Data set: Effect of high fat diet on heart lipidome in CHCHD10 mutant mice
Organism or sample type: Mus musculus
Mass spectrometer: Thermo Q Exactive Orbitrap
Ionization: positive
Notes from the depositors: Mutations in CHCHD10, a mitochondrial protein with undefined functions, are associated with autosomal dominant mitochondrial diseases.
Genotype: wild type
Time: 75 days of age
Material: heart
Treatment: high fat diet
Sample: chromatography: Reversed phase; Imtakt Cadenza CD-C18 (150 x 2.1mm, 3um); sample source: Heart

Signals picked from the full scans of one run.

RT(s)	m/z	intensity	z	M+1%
1547	897.8237	2.0e6	1	57
1547	619.6022	1.8e6	1	46
1547	808.8112	8.0e5	1	56
1547	875.8447	3.6e5	1	63
1547	529.4405	3.3e5	-	-
1547	913.7985	2.6e5	-	-
1548	993.8808	9.9e5	1	55
1548	976.9636	4.4e5	1	64
1548	515.4256	3.8e5	-	-
1548	1073.0180	2.9e5	1	77
1549	874.8532	5.2e5	-	-
1549	565.5543	4.3e5	-	-
1549	501.4090	2.8e5	1	41
1551	866.8536	2.7e6	1	67
1551	593.5867	1.7e6	1	41
1551	871.8084	8.6e5	1	60
1551	662.9483	8.3e5	-	-
1551	967.8647	8.2e5	1	46
1551	765.5778	7.3e5	-	-
1551	848.8424	6.3e5	1	49
1551	1022.9470	4.6e5	1	88
1551	1047.0003	3.0e5	1	79
1551	371.1628	2.4e5	-	-
1552	996.9315	1.3e6	1	74
1552	937.8986	1.2e6	1	68
1552	912.8754	6.5e5	1	62
1552	1001.8857	2.8e5	1	56
1552	822.8273	2.4e5	1	74
1553	1028.9563	3.7e5	1	66
1558	1002.9412	7.9e5	1	70
1558	951.9145	3.4e5	1	54
1559	976.9260	8.1e5	1	66
1563	810.6008	3.8e6	1	53
1563	788.6162	2.9e6	1	49
1563	786.6013	2.8e6	1	48
1563	834.6010	2.7e6	1	54
1563	782.5702	2.4e6	-	-
1563	806.5698	2.2e6	1	53
1563	760.5854	1.9e6	1	44
1563	758.5702	1.5e6	-	-
1563	768.5547	1.5e6	1	49
1563	792.5545	1.4e6	1	49
1563	808.5841	1.4e6	-	-
1563	836.6150	1.3e6	-	-
1563	776.5591	7.8e5	-	-
1563	888.8752	5.6e5	1	64
1563	790.5371	4.7e5	-	-
1563	748.5280	3.7e5	-	-
1563	752.5629	3.1e5	-	-
1564	946.9171	1.9e6	1	70
1564	972.9330	8.0e5	1	72
1564	1042.9732	6.6e5	1	78
1564	1068.9889	2.9e5	1	82
1565	1016.9579	1.4e6	1	74
1565	862.8593	1.1e6	1	60
1565	951.8721	5.6e5	1	60
1565	647.6344	4.5e5	1	41
1565	867.8146	2.4e5	1	61
1565	1095.0050	2.4e5	1	80
1567	920.9011	2.1e6	1	69
1568	925.8564	7.1e5	1	62
1569	990.9420	1.2e6	1	70
1569	836.8435	5.3e5	1	61
1569	621.6187	3.8e5	1	51
1569	876.8699	2.5e5	1	59
1570	894.8859	8.3e5	1	60
1570	899.8408	3.2e5	1	58
1584	1097.0223	4.7e5	1	85
1585	890.8915	4.3e5	1	68
1587	1123.0391	7.4e5	1	78
1587	974.9495	4.5e5	1	69
1587	1044.9899	3.6e5	1	74
1587	1071.0064	3.4e5	1	79
1588	948.9333	5.1e5	1	68
1590	1018.9734	2.4e5	1	69
1595	1175.0685	2.4e5	1	84
1608	1125.0534	1.6e6	1	80
1608	1099.0379	6.3e5	1	88
1608	1130.0089	2.9e5	1	85
1608	1073.0218	2.5e5	1	83
1609	1151.0694	6.0e5	1	92
1614	1177.0845	2.4e5	1	78
1631	1127.0695	9.8e5	1	79
1632	1153.0852	1.1e6	1	79
1633	1101.0539	3.9e5	1	82
1634	1179.1009	2.4e5	1	96
1642	365.1059	3.7e5	-	-
1643	902.8166	2.6e6	1	63
1643	900.8015	2.5e6	1	59
1643	876.8012	2.3e6	1	59
1643	874.7860	1.8e6	1	66
1643	907.7720	1.4e6	1	55
1643	905.7572	1.3e6	1	58
1643	898.7860	1.3e6	1	60
1643	881.7572	1.2e6	1	51
1643	879.7414	1.1e6	1	55
1643	926.8160	7.4e5	1	61
1643	924.8009	7.4e5	1	56
1643	928.8318	6.4e5	1	66
1643	903.7436	6.4e5	1	63
1643	872.7707	6.0e5	1	59
1643	930.8472	6.0e5	1	61
1643	553.3906	5.7e5	1	36
1643	812.6558	5.5e5	1	62
1643	922.7869	5.4e5	1	47
1643	783.5728	5.3e5	-	-
1643	950.8162	4.8e5	1	62
1643	817.6113	4.3e5	1	58
1643	929.7569	4.0e5	1	65
1643	952.8314	3.9e5	1	65
1643	933.7880	3.7e5	1	53
1643	948.8019	3.6e5	1	64
1643	855.7409	3.4e5	1	65
1643	931.7725	3.3e5	1	71
1643	896.7705	3.3e5	-	-
1643	853.7254	3.0e5	1	37
1643	877.7278	3.0e5	1	73
1643	795.6301	2.9e5	1	54
1643	955.7724	2.9e5	-	-
1643	927.7404	2.8e5	1	57
1643	957.7875	2.6e5	-	-
1644	393.2977	5.3e5	1	27
1644	447.9042	3.0e5	-	-
1644	295.9567	2.6e5	-	-
1646	497.4799	9.5e5	2	69
1646	430.9140	7.7e5	1	6
1646	498.9016	5.6e5	-	-
1646	395.4110	5.5e5	1	29
1646	362.9264	5.5e5	-	-
1646	566.8892	5.4e5	-	-
1646	993.9526	5.3e5	1	73
1646	702.8639	4.9e5	-	-
1646	634.8766	4.0e5	-	-
1646	770.8515	3.5e5	-	-
1646	838.8395	3.2e5	-	-
1646	583.8795	2.8e5	-	-
1646	719.8543	2.5e5	-	-
1647	331.9889	7.8e5	3	70
1648	608.8773	3.0e5	-	-
1649	409.2713	3.2e5	1	22
1651	776.5922	5.6e5	3	115
1651	777.0931	4.7e5	-	-
1651	1164.1343	2.6e5	-	-
1652	784.5831	5.5e6	1	41
1652	768.5534	4.2e6	1	51
1652	792.5528	4.1e6	1	50
1652	902.8153	3.8e6	1	56
1652	900.8001	3.7e6	1	63
1652	876.7999	3.1e6	1	63
1652	832.5831	2.9e6	1	65
1652	874.7848	2.8e6	1	65
1652	734.5689	2.8e6	1	43
1652	898.7847	2.1e6	1	57
1652	776.5580	1.7e6	1	46
1652	787.6649	1.5e6	1	47
1652	923.7446	1.4e6	1	56
1652	759.6365	1.4e6	1	58
1652	792.5887	1.4e6	1	49
1652	814.6308	1.4e6	1	48
1652	895.7141	1.4e6	1	62
1652	790.5738	1.3e6	1	55
1652	921.7302	1.3e6	1	62
1652	790.5365	1.3e6	1	53
1652	897.7295	1.2e6	1	57
1652	748.5271	1.2e6	1	45
1652	599.5033	1.2e6	1	44
1652	931.9091	1.2e6	1	14
1652	932.3101	1.0e6	-	-
1652	872.7693	1.0e6	1	67
1652	856.5815	1.0e6	1	56
1652	764.5216	1.0e6	1	46
1652	931.7086	1.0e6	1	26
1652	812.6546	9.7e5	1	52
1652	1164.3845	9.3e5	2	88
1652	766.5363	9.1e5	1	54
1652	1164.6347	9.1e5	1	22
1652	850.7845	8.8e5	1	60
1652	766.5738	8.8e5	1	53
1652	776.7594	8.7e5	2	47
1652	848.7695	8.5e5	1	62
1652	731.6058	8.3e5	1	41
1652	924.7996	8.3e5	1	65
1652	926.8149	8.2e5	1	77
1652	905.7564	8.2e5	1	61
1652	928.8304	8.1e5	1	75
1652	919.7139	7.8e5	1	59
1652	780.5514	7.6e5	1	36
1652	828.5504	7.6e5	1	57
1652	794.6042	7.4e5	-	-
1652	922.7846	7.2e5	1	58
1652	744.5532	6.9e5	1	47
1652	950.8149	6.9e5	1	66
1652	804.5521	6.9e5	1	48
1652	879.7408	6.7e5	1	53
1652	703.5746	6.7e5	1	35
1652	813.6901	6.4e5	1	64
1652	930.8459	6.4e5	1	58
1652	896.7691	6.4e5	1	44
1652	1165.1361	6.1e5	-	-
1652	752.5588	5.7e5	1	44
1652	904.5907	5.5e5	1	58
1652	952.8297	5.2e5	1	54
1652	627.5352	5.2e5	-	-
1652	795.6333	5.1e5	-	-
1652	818.6113	5.0e5	1	42
1652	753.6136	5.0e5	1	37
1652	750.5390	4.9e5	1	20
1652	785.6491	4.9e5	-	-
1652	774.5409	4.8e5	1	45
1652	948.8004	4.8e5	1	77
1652	893.6985	4.6e5	1	71
1652	943.7138	4.4e5	1	43
1652	796.6274	4.4e5	1	32
1652	871.7134	4.3e5	1	51
1652	872.5579	4.3e5	-	-
1652	848.5541	4.2e5	1	59
1652	829.7966	3.9e5	1	38
1652	846.7536	3.8e5	1	49
1652	798.5369	3.8e5	-	-
1652	1116.7484	3.7e5	-	-
1652	732.5535	3.6e5	-	-
1652	903.7445	3.5e5	1	76
1652	844.5238	3.5e5	-	-
1652	601.5192	3.5e5	1	50
1652	945.7304	3.4e5	1	62
1652	779.4248	3.4e5	3	104
1652	917.6987	3.4e5	1	36
1652	628.5372	3.4e5	-	-
1652	801.6840	3.4e5	-	-
1652	756.5529	3.4e5	-	-
1652	1168.3824	3.3e5	2	92
1652	1121.4617	3.3e5	-	-
1652	954.8449	3.3e5	1	56
1652	1170.1306	3.2e5	-	-
1652	814.5329	3.2e5	-	-
1652	947.7440	3.2e5	1	75
1652	776.4250	3.1e5	1	49
1652	949.7599	3.1e5	1	60
1652	1119.1771	3.1e5	-	-
1652	744.5896	3.1e5	-	-
1652	1116.6062	3.0e5	-	-
1652	811.6667	3.0e5	-	-
1652	820.5208	2.9e5	-	-
1652	603.5350	2.9e5	-	-
1652	1121.0331	2.9e5	-	-
1652	838.5614	2.8e5	-	-
1652	869.6989	2.8e5	-	-
1652	935.5085	2.7e5	1	38
1652	840.5744	2.7e5	-	-
1652	870.7025	2.7e5	-	-
1652	920.7691	2.7e5	-	-
1652	1123.3174	2.6e5	1	30
1652	946.7842	2.6e5	-	-
1652	824.5493	2.5e5	-	-
1652	971.7456	2.4e5	1	84
1652	773.6525	2.4e5	-	-
1652	740.5219	2.4e5	-	-
1653	932.5104	4.3e5	-	-
1653	935.1078	4.2e5	1	32
1653	935.3085	3.8e5	1	29
1653	1119.0336	3.1e5	-	-
1653	1116.4624	2.7e5	-	-
1654	932.1097	9.9e5	-	-
1654	931.5072	3.7e5	3	100
1654	1168.6331	3.5e5	1	40
1654	934.9076	3.4e5	1	37
1654	1118.7489	2.9e5	1	45
1654	1116.8912	2.6e5	-	-
1655	1169.1359	2.4e5	-	-
1657	1118.8904	2.8e5	-	-
1658	830.5687	1.9e6	1	53
1664	348.0708	2.9e5	-	-
1674	810.6004	3.9e6	1	51
1674	782.5695	3.0e6	1	53
1674	834.6003	2.9e6	1	54
1674	760.5848	2.5e6	1	45
1674	786.6008	2.1e6	1	49
1674	758.5695	1.9e6	1	47
1674	830.5693	1.9e6	1	56
1674	788.6158	1.0e6	1	46
1674	832.5825	9.2e5	1	50
1674	734.5696	5.6e5	1	48
1674	792.5539	5.1e5	1	47
1674	768.5542	4.6e5	1	48
1674	790.5742	3.2e5	1	48
1674	792.5896	2.8e5	1	52
1674	828.5518	2.5e5	1	55
1674	804.5530	2.5e5	1	44
1676	900.8017	2.7e5	1	67
1676	902.8168	2.6e5	1	61
1676	874.7859	2.4e5	1	59
